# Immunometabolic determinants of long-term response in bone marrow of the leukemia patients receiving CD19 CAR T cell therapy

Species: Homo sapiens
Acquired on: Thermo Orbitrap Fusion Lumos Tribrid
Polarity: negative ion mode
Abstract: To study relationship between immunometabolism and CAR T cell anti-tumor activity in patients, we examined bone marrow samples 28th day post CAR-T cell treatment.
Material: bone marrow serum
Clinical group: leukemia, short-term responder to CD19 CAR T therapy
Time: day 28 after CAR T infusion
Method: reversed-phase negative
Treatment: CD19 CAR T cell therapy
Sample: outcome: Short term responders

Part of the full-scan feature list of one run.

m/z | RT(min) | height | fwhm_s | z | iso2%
476.9999 | 12.73 | 9.4e5 | 41 | - | -
420.9928 | 12.73 | 8.4e5 | 70 | - | -
489.0182 | 12.73 | 7.9e5 | 32 | - | -
410.9898 | 12.73 | 7.7e5 | 35 | - | -
316.9855 | 12.73 | 6.8e5 | 78 | - | -
591.0290 | 12.73 | 6.1e5 | 19 | - | -
142.9925 | 12.73 | 6.1e5 | 68 | - | -
641.0255 | 12.73 | 5.2e5 | 6 | - | -
637.0344 | 12.73 | 5.1e5 | 21 | - | -
235.0000 | 12.73 | 4.9e5 | 90 | - | -
378.9830 | 12.73 | 4.9e5 | 51 | - | -
428.9809 | 12.73 | 4.0e5 | 8 | - | -
598.0218 | 12.73 | 3.5e5 | 7 | - | -
215.0923 | 12.73 | 3.3e5 | 5 | - | -
647.0516 | 12.74 | 6.3e5 | 14 | - | -
463.0421 | 12.74 | 4.8e5 | 5 | - | -
229.0094 | 12.74 | 4.1e5 | 73 | - | -
377.0227 | 12.74 | 3.7e5 | 3 | - | -
506.0144 | 12.75 | 3.8e5 | 20 | - | -
615.0460 | 12.76 | 7.3e5 | 26 | - | -
265.0103 | 12.76 | 3.7e5 | 5 | - | -
164.9969 | 12.76 | 3.6e5 | 8 | - | -
258.9815 | 12.77 | 3.1e5 | 4 | - | -
541.0312 | 12.78 | 6.3e5 | 41 | - | -
483.0275 | 12.78 | 6.1e5 | 29 | - | -
687.0316 | 12.78 | 5.6e5 | 17 | - | -
457.0309 | 12.78 | 4.5e5 | 8 | - | -
397.0301 | 12.78 | 4.5e5 | 5 | - | -
545.0056 | 12.79 | 1.1e6 | 27 | - | -
206.9884 | 12.79 | 5.0e5 | 13 | - | -
721.0329 | 12.80 | 4.9e5 | 4 | - | -
367.0200 | 12.80 | 4.7e5 | 10 | - | -
356.9794 | 12.80 | 3.3e5 | 4 | - | -
309.1743 | 12.81 | 6.9e5 | 7 | - | -
621.0389 | 12.81 | 4.5e5 | 4 | - | -
226.9947 | 12.82 | 1.2e6 | 80 | - | -
609.0191 | 12.82 | 6.7e5 | 20 | - | -
558.4610 | 12.82 | 5.7e5 | 7 | - | -
208.9843 | 12.82 | 4.7e5 | 5 | - | -
705.0225 | 12.82 | 4.6e5 | 19 | - | -
282.9813 | 12.82 | 4.1e5 | 5 | - | -
385.0297 | 12.82 | 3.4e5 | 5 | - | -
430.9959 | 12.83 | 1.3e6 | 39 | - | -
633.0365 | 12.83 | 1.1e6 | 20 | - | -
675.0462 | 12.83 | 9.2e5 | 14 | - | -
470.9895 | 12.83 | 8.2e5 | 29 | - | -
659.0371 | 12.83 | 7.3e5 | 24 | - | -
759.0313 | 12.83 | 6.3e5 | 8 | - | -
675.0096 | 12.83 | 5.9e5 | 10 | - | -
200.9980 | 12.83 | 5.0e5 | 13 | - | -
573.0382 | 12.83 | 4.6e5 | 34 | - | -
623.0359 | 12.83 | 4.4e5 | 6 | - | -
231.0055 | 12.83 | 4.4e5 | 72 | - | -
128.9968 | 12.83 | 4.3e5 | 78 | - | -
212.9975 | 12.83 | 3.7e5 | 3 | - | -
465.3047 | 12.83 | 3.4e5 | 5 | - | -
511.0028 | 12.84 | 1.2e6 | 32 | - | -
519.0089 | 12.84 | 7.7e5 | 32 | - | -
655.0243 | 12.84 | 5.7e5 | 20 | - | -
245.0030 | 12.84 | 5.1e5 | 32 | - | -
711.0269 | 12.85 | 1.0e6 | 11 | - | -
557.0253 | 12.85 | 9.2e5 | 32 | - | -
559.0216 | 12.85 | 8.6e5 | 32 | - | -
577.0120 | 12.85 | 8.5e5 | 29 | - | -
494.9906 | 12.85 | 8.0e5 | 26 | - | -
703.0413 | 12.85 | 6.0e5 | 16 | - | -
525.0373 | 12.85 | 3.8e5 | 6 | - | -
543.0094 | 12.86 | 1.2e6 | 30 | - | -
424.9871 | 12.86 | 9.4e5 | 26 | - | -
559.0034 | 12.86 | 9.4e5 | 26 | - | -
539.0158 | 12.86 | 8.1e5 | 27 | - | -
697.0464 | 12.86 | 6.3e5 | 16 | - | -
504.9933 | 12.86 | 6.3e5 | 29 | - | -
699.0298 | 12.86 | 6.2e5 | 18 | - | -
114.9340 | 12.86 | 4.0e5 | 17 | - | -
563.0159 | 12.87 | 1.5e6 | 26 | - | -
495.0086 | 12.87 | 1.3e6 | 35 | - | -
651.0269 | 12.87 | 1.3e6 | 16 | - | -
527.0151 | 12.87 | 1.3e6 | 34 | - | -
613.0137 | 12.87 | 1.3e6 | 20 | - | -
456.9933 | 12.87 | 1.2e6 | 33 | - | -
645.0206 | 12.87 | 1.1e6 | 18 | - | -
427.0026 | 12.87 | 9.6e5 | 78 | - | -
643.0408 | 12.87 | 8.8e5 | 24 | - | -
404.9987 | 12.87 | 8.8e5 | 78 | - | -
218.9884 | 12.87 | 7.9e5 | 71 | - | -
192.9894 | 12.87 | 7.6e5 | 24 | - | -
598.9971 | 12.87 | 6.6e5 | 10 | - | -
162.9824 | 12.87 | 6.6e5 | 24 | - | -
536.9998 | 12.87 | 6.2e5 | 20 | - | -
395.1897 | 12.87 | 5.6e5 | 4 | - | -
739.0217 | 12.87 | 4.9e5 | 2 | - | -
279.1634 | 12.87 | 4.8e5 | 2 | - | -
265.0103 | 12.87 | 4.1e5 | 7 | - | -
485.0053 | 12.88 | 1.2e6 | 36 | - | -
639.0292 | 12.88 | 8.1e5 | 26 | - | -
571.0224 | 12.88 | 7.6e5 | 24 | - | -
707.0161 | 12.88 | 7.4e5 | 13 | - | -
561.0188 | 12.88 | 7.3e5 | 25 | - | -
721.0326 | 12.88 | 7.2e5 | 5 | - | -
392.9804 | 12.88 | 6.5e5 | 24 | - | -
691.0430 | 12.88 | 5.9e5 | 24 | - | -
653.0071 | 12.88 | 5.8e5 | 8 | - | -
707.0507 | 12.88 | 5.2e5 | 9 | - | -
520.9862 | 12.88 | 4.5e5 | 13 | - | -
673.0144 | 12.89 | 7.0e5 | 4 | - | -
530.9899 | 12.89 | 6.7e5 | 22 | - | -
727.0238 | 12.89 | 5.7e5 | 24 | - | -
769.0335 | 12.89 | 5.0e5 | 6 | - | -
552.9930 | 12.89 | 4.6e5 | 8 | - | -
679.0212 | 12.90 | 1.5e6 | 11 | - | -
637.0117 | 12.90 | 1.4e6 | 9 | - | -
661.0309 | 12.90 | 1.4e6 | 19 | - | -
518.9900 | 12.90 | 1.3e6 | 21 | - | -
572.9989 | 12.90 | 1.3e6 | 10 | - | -
517.0117 | 12.90 | 1.2e6 | 32 | - | -
512.9992 | 12.90 | 1.2e6 | 27 | - | -
480.9929 | 12.90 | 1.2e6 | 29 | - | -
617.0258 | 12.90 | 1.1e6 | 21 | - | -
346.9945 | 12.90 | 1.1e6 | 113 | - | -
130.9925 | 12.90 | 1.1e6 | 57 | - | -
276.9914 | 12.90 | 1.1e6 | 78 | - | -
560.9996 | 12.90 | 1.1e6 | 24 | - | -
603.0099 | 12.90 | 1.0e6 | 20 | - | -
540.9932 | 12.90 | 1.0e6 | 19 | - | -
627.0297 | 12.90 | 9.9e5 | 24 | - | -
541.0133 | 12.90 | 9.8e5 | 29 | - | -
524.9995 | 12.90 | 9.6e5 | 24 | - | -
491.0156 | 12.90 | 9.6e5 | 51 | - | -
526.9969 | 12.90 | 9.5e5 | 22 | - | -
482.9901 | 12.90 | 9.4e5 | 25 | - | -
683.0330 | 12.90 | 9.2e5 | 10 | - | -
514.9963 | 12.90 | 9.1e5 | 30 | - | -
487.0023 | 12.90 | 9.0e5 | 29 | - | -
442.9962 | 12.90 | 8.9e5 | 29 | - | -
591.0103 | 12.90 | 8.7e5 | 21 | - | -
665.0418 | 12.90 | 8.3e5 | 21 | - | -
448.9869 | 12.90 | 8.2e5 | 29 | - | -
508.9866 | 12.90 | 8.1e5 | 18 | - | -
250.9948 | 12.90 | 7.9e5 | 32 | - | -
268.9853 | 12.90 | 7.9e5 | 33 | - | -
595.0024 | 12.90 | 7.8e5 | 17 | - | -
543.0284 | 12.90 | 7.7e5 | 32 | - | -
655.0025 | 12.90 | 7.5e5 | 4 | - | -
579.0091 | 12.90 | 7.3e5 | 20 | - | -
737.0292 | 12.90 | 7.2e5 | 9 | - | -
743.0319 | 12.90 | 7.2e5 | 11 | - | -
566.9901 | 12.90 | 7.1e5 | 15 | - | -
701.0220 | 12.90 | 6.7e5 | 11 | - | -
257.0047 | 12.90 | 6.4e5 | 30 | - | -
589.0129 | 12.90 | 6.2e5 | 26 | - | -
162.9988 | 12.90 | 6.0e5 | 39 | - | -
576.9936 | 12.90 | 5.9e5 | 9 | - | -
438.9835 | 12.90 | 5.6e5 | 27 | - | -
761.0234 | 12.90 | 5.2e5 | 7 | - | -
236.9793 | 12.90 | 5.1e5 | 40 | - | -
464.9808 | 12.90 | 5.1e5 | 29 | - | -
533.0248 | 12.90 | 4.9e5 | 41 | - | -
544.9873 | 12.90 | 4.6e5 | 7 | - | -
233.0042 | 12.90 | 4.4e5 | 17 | - | -
713.0098 | 12.90 | 4.2e5 | 5 | - | -
254.9869 | 12.90 | 4.0e5 | 7 | - | -
457.0309 | 12.90 | 3.9e5 | 2 | - | -
605.0056 | 12.91 | 1.5e6 | 10 | - | -
488.9995 | 12.91 | 1.5e6 | 34 | - | -
516.9936 | 12.91 | 1.5e6 | 20 | - | -
581.0065 | 12.91 | 1.4e6 | 10 | - | -
458.9898 | 12.91 | 1.4e6 | 28 | - | -
463.0025 | 12.91 | 1.4e6 | 51 | - | -
144.9918 | 12.91 | 1.4e6 | 79 | - | -
595.0231 | 12.91 | 1.3e6 | 22 | - | -
585.0192 | 12.91 | 1.3e6 | 27 | - | -
545.0255 | 12.91 | 1.2e6 | 38 | - | -
693.0365 | 12.91 | 1.2e6 | 15 | - | -
311.1689 | 12.91 | 1.2e6 | 17 | - | -
497.0058 | 12.91 | 1.2e6 | 30 | - | -
538.9969 | 12.91 | 1.1e6 | 22 | - | -
507.0088 | 12.91 | 1.1e6 | 25 | - | -
567.0085 | 12.91 | 1.1e6 | 17 | - | -
635.0163 | 12.91 | 1.0e6 | 13 | - | -
571.0031 | 12.91 | 1.0e6 | 22 | - | -
667.0230 | 12.91 | 1.0e6 | 12 | - | -
535.0023 | 12.91 | 1.0e6 | 24 | - | -
479.0151 | 12.91 | 9.8e5 | 56 | - | -
577.0323 | 12.91 | 9.8e5 | 31 | - | -
607.0229 | 12.91 | 9.8e5 | 24 | - | -
557.0061 | 12.91 | 9.6e5 | 19 | - | -
657.0196 | 12.91 | 9.6e5 | 11 | - | -
502.9960 | 12.91 | 9.5e5 | 23 | - | -
623.0166 | 12.91 | 9.5e5 | 7 | - | -
547.0027 | 12.91 | 9.4e5 | 20 | - | -
454.9960 | 12.91 | 9.4e5 | 29 | - | -
528.9935 | 12.91 | 9.2e5 | 28 | - | -
665.0059 | 12.91 | 9.2e5 | 8 | - | -
677.0267 | 12.91 | 9.2e5 | 9 | - | -
649.0323 | 12.91 | 8.8e5 | 23 | - | -
631.0038 | 12.91 | 8.7e5 | 8 | - | -
573.0198 | 12.91 | 8.6e5 | 24 | - | -
501.0183 | 12.91 | 8.5e5 | 29 | - | -
625.0131 | 12.91 | 8.2e5 | 25 | - | -
